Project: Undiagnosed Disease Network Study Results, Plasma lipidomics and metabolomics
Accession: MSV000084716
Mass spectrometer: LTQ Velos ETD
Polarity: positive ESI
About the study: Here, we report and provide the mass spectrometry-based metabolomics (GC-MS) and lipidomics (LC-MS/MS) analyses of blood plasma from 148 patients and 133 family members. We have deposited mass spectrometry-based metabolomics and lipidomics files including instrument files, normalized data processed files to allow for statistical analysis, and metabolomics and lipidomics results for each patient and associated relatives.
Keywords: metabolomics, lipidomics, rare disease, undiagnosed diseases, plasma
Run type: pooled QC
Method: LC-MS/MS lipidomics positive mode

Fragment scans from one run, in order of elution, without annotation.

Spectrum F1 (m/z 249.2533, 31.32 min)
118.111[273] / 132.103[1000] / 187.123[13] / 189.109[27] / 191.071[19] / 203.192[20] / 205.147[12] / 207.188[22] / 213.240[12] / 221.195[19] / 231.230[104]

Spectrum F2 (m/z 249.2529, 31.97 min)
118.101[287] / 132.128[1000] / 187.218[16] / 189.235[20] / 203.200[19] / 205.072[11] / 207.143[14] / 221.117[11] / 231.105[130] / 232.012[15]

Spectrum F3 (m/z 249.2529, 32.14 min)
118.122[287] / 132.100[1000] / 187.174[14] / 189.182[31] / 191.215[12] / 193.139[14] / 203.173[15] / 207.135[26] / 213.168[12] / 221.169[17] / 231.124[130]

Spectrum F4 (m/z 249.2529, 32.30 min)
118.114[306] / 132.129[1000] / 133.020[13] / 187.156[13] / 189.099[20] / 191.156[14] / 193.089[11] / 203.206[29] / 205.082[18] / 207.125[17] / 231.108[115]

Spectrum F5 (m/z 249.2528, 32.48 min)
118.132[279] / 132.094[1000] / 189.113[30] / 191.123[15] / 203.200[20] / 205.042[12] / 207.155[31] / 213.090[11] / 221.245[11] / 231.110[99] / 232.193[10]

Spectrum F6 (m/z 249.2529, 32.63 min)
118.100[264] / 123.120[13] / 132.135[1000] / 187.242[11] / 189.147[25] / 191.010[12] / 193.157[12] / 203.119[19] / 205.083[16] / 207.024[20] / 213.161[11] / 221.207[18] / 231.131[108] / 232.186[10]

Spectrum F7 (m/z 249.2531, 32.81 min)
118.128[276] / 132.124[1000] / 189.139[24] / 191.161[17] / 203.159[14] / 205.037[11] / 207.157[12] / 231.142[115]

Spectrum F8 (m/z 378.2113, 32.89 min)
97.064[478] / 101.059[490] / 113.059[759] / 115.075[575] / 123.081[811] / 257.197[424] / 318.176[387] / 318.201[522] / 360.110[671] / 360.185[470] / 360.266[1000]

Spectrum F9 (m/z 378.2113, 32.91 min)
97.071[158] / 99.100[234] / 101.049[45] / 113.125[167] / 115.138[115] / 127.072[48] / 136.132[49] / 137.145[106] / 138.956[53] / 141.000[141] / 157.143[158] / 195.142[108] / 196.103[73] / 223.230[47] / 248.240[172] / 264.311[53] / 280.023[98] / 289.275[68] / 290.212[119] / 293.153[196] / 301.237[73] / 314.818[85] / 318.230[318] / 319.210[269] / 320.167[89] / 321.349[68] / 332.244[131] / 334.279[91] / 336.315[68] / 337.172[52] / 342.378[93] / 343.158[166] / 348.174[85] / 350.383[47] / 360.231[1000] / 361.231[900]

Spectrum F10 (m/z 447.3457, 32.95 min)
83.076[20] / 85.078[276] / 99.071[259] / 100.072[71] / 139.169[20] / 141.088[921] / 142.125[480] / 149.068[71] / 150.064[23] / 169.081[20] / 289.175[613] / 290.140[1000] / 307.284[195] / 308.189[311] / 318.236[36] / 360.316[24] / 363.157[48] / 363.961[22] / 371.219[28] / 374.173[28] / 385.143[20] / 388.137[84] / 389.164[43] / 390.245[54] / 391.059[20] / 402.402[25] / 403.289[26] / 404.238[25] / 406.157[24] / 412.470[30] / 413.293[78] / 429.237[26] / 430.315[225] / 431.254[240] / 432.173[21] / 447.349[910]

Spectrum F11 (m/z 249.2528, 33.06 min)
118.135[297] / 132.125[1000] / 187.165[13] / 189.149[24] / 191.168[14] / 203.178[22] / 207.130[22] / 221.179[10] / 231.134[116]

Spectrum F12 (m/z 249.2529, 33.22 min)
118.101[317] / 132.111[1000] / 175.197[16] / 187.165[14] / 189.166[24] / 191.082[17] / 203.188[21] / 207.113[18] / 213.187[12] / 221.181[15] / 231.136[111] / 232.153[13]

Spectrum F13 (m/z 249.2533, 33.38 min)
118.114[271] / 132.103[1000] / 175.089[10] / 189.181[15] / 191.167[12] / 203.188[18] / 205.063[17] / 207.108[23] / 213.084[11] / 221.193[14] / 231.127[134] / 232.069[12]

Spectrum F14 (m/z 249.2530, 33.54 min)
118.102[297] / 132.092[1000] / 187.097[13] / 189.082[25] / 191.108[18] / 203.209[17] / 205.057[12] / 207.133[22] / 231.128[130]

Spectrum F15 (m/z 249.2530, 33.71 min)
118.144[319] / 132.094[1000] / 161.197[12] / 189.188[25] / 191.119[20] / 203.170[26] / 205.229[11] / 207.124[24] / 221.247[13] / 231.238[113]

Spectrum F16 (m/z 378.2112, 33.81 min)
98.129[49] / 99.039[166] / 111.100[61] / 113.097[50] / 115.129[152] / 123.157[173] / 141.023[103] / 142.104[76] / 155.079[55] / 157.169[169] / 159.131[52] / 199.222[72] / 233.080[45] / 248.146[168] / 259.275[51] / 272.084[41] / 278.130[99] / 289.194[68] / 292.951[74] / 304.316[51] / 316.292[112] / 318.175[327] / 319.175[314] / 320.195[210] / 321.193[128] / 327.244[41] / 334.142[115] / 336.311[81] / 337.170[43] / 342.230[110] / 343.317[178] / 349.095[66] / 350.358[84] / 359.307[169] / 360.251[1000] / 361.235[591]

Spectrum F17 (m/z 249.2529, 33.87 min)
118.123[304] / 123.051[10] / 132.121[1000] / 161.208[10] / 189.135[24] / 191.094[13] / 205.064[11] / 207.154[27] / 221.145[13] / 231.114[105] / 232.110[15]

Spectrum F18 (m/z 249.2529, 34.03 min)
118.124[262] / 123.101[13] / 132.119[1000] / 161.168[10] / 189.174[22] / 191.208[17] / 203.170[25] / 205.029[11] / 207.259[14] / 213.251[15] / 221.237[12] / 231.187[101]
